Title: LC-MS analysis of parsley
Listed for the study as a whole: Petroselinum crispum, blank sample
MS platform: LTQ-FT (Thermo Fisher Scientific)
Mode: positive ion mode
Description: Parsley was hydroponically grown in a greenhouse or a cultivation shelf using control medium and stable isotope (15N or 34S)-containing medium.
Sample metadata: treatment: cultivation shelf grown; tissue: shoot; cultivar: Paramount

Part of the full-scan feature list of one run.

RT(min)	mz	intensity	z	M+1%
42.07	535.2751	1.2e5	1	26
42.07	843.2190	4.8e4	1	52
42.10	413.1079	1.2e5	1	17
42.10	430.1344	8.4e4	1	23
42.14	339.1074	4.6e4	-	-
42.23	443.1912	1.0e5	1	20
42.23	482.2597	6.6e4	1	19
42.23	899.2461	3.7e4	1	48
42.27	385.1858	5.6e4	1	17
42.27	549.2909	4.8e4	1	29
42.27	522.2911	4.1e4	1	23
42.30	653.2820	1.0e5	1	34
42.30	614.3139	5.4e4	-	-
42.30	552.8820	5.0e4	-	-
42.37	727.2083	8.3e4	1	36
42.37	829.2193	7.5e4	1	39
42.37	1041.3102	4.1e4	1	56
42.40	626.2457	5.2e4	1	32
42.44	484.2754	5.5e4	1	23
42.44	370.2435	5.2e4	-	-
42.44	552.8906	4.6e4	-	-
42.44	342.2122	4.6e4	1	15
42.44	585.2393	4.2e4	1	42
42.47	449.2382	4.4e4	1	22
42.50	480.2441	7.3e4	1	25
42.50	513.2545	7.3e4	1	28
42.53	614.2653	3.9e4	-	-
42.53	691.0530	3.7e4	-	-
42.62	552.8538	6.2e4	-	-
42.66	640.7166	1.4e5	2	79
42.66	1270.3856	8.7e4	1	73
42.66	691.0679	7.3e4	-	-
42.66	369.1183	4.5e4	-	-
42.69	690.1964	1.0e5	1	34
42.69	552.8604	7.6e4	-	-
42.69	393.1181	4.3e4	-	-
42.72	502.6015	5.3e4	-	-
42.76	411.1289	9.0e4	-	-
42.76	629.1488	5.7e4	1	39
42.76	613.1747	4.5e4	-	-
42.76	611.1616	4.1e4	-	-
42.81	395.1914	1.2e5	1	19
42.81	1093.3790	8.0e4	1	56
42.81	614.3012	7.6e4	-	-
42.81	691.0879	6.6e4	-	-
42.81	552.8728	6.2e4	-	-
42.81	341.1384	5.6e4	1	25
42.84	488.1767	7.5e4	1	17
42.84	502.6129	4.5e4	-	-
42.84	789.8097	4.2e4	-	-
42.87	614.3119	7.7e4	-	-
42.87	552.8823	6.9e4	-	-
42.87	691.0993	6.8e4	-	-
42.87	311.1279	6.6e4	1	24
42.87	699.2811	4.8e4	1	44
42.87	502.6206	4.2e4	-	-
42.87	377.1811	3.8e4	-	-
42.89	552.8637	8.6e4	-	-
42.89	691.0812	7.7e4	-	-
42.89	502.6020	5.3e4	-	-
42.89	1382.1134	4.2e4	-	-
42.92	690.1964	1.2e5	-	-
42.92	691.0663	8.6e4	-	-
42.92	552.8558	8.6e4	-	-
42.92	502.5974	6.1e4	-	-
42.92	861.4348	5.0e4	1	60
42.92	441.2334	4.9e4	1	27
42.92	1382.0644	4.7e4	-	-
42.92	307.1025	4.0e4	-	-
42.96	614.2836	1.0e5	-	-
42.96	1160.3856	7.2e4	1	63
42.96	519.2121	6.4e4	-	-
42.96	516.9735	6.0e4	-	-
42.96	1122.3599	5.3e4	-	-
42.96	562.0729	5.2e4	-	-
42.96	481.1346	5.1e4	-	-
42.96	610.5684	4.5e4	-	-
42.96	138.0514	3.9e4	-	-
42.98	1127.6348	5.4e4	-	-
42.98	1125.8706	4.4e4	-	-
43.01	614.2710	7.2e4	-	-
43.01	552.8461	7.1e4	-	-
43.01	691.0530	6.6e4	-	-
43.01	653.2825	6.1e4	1	34
43.01	502.5892	4.4e4	-	-
43.04	695.2490	4.3e4	1	32
43.07	513.2545	6.3e4	1	21
43.07	614.2536	4.6e4	-	-
43.10	643.3179	3.8e4	1	28
43.14	773.4182	4.3e4	1	30
43.30	697.1978	1.2e5	1	29
43.36	415.1600	8.1e4	1	21
43.36	752.1862	4.3e4	1	33
43.39	475.2176	8.3e4	-	-
43.42	614.2905	7.1e4	-	-
43.42	691.0728	6.3e4	-	-
43.42	339.1074	4.5e4	1	19
43.42	955.5452	3.8e4	1	62
43.47	467.2488	8.5e4	1	21
43.47	434.2021	6.0e4	1	25
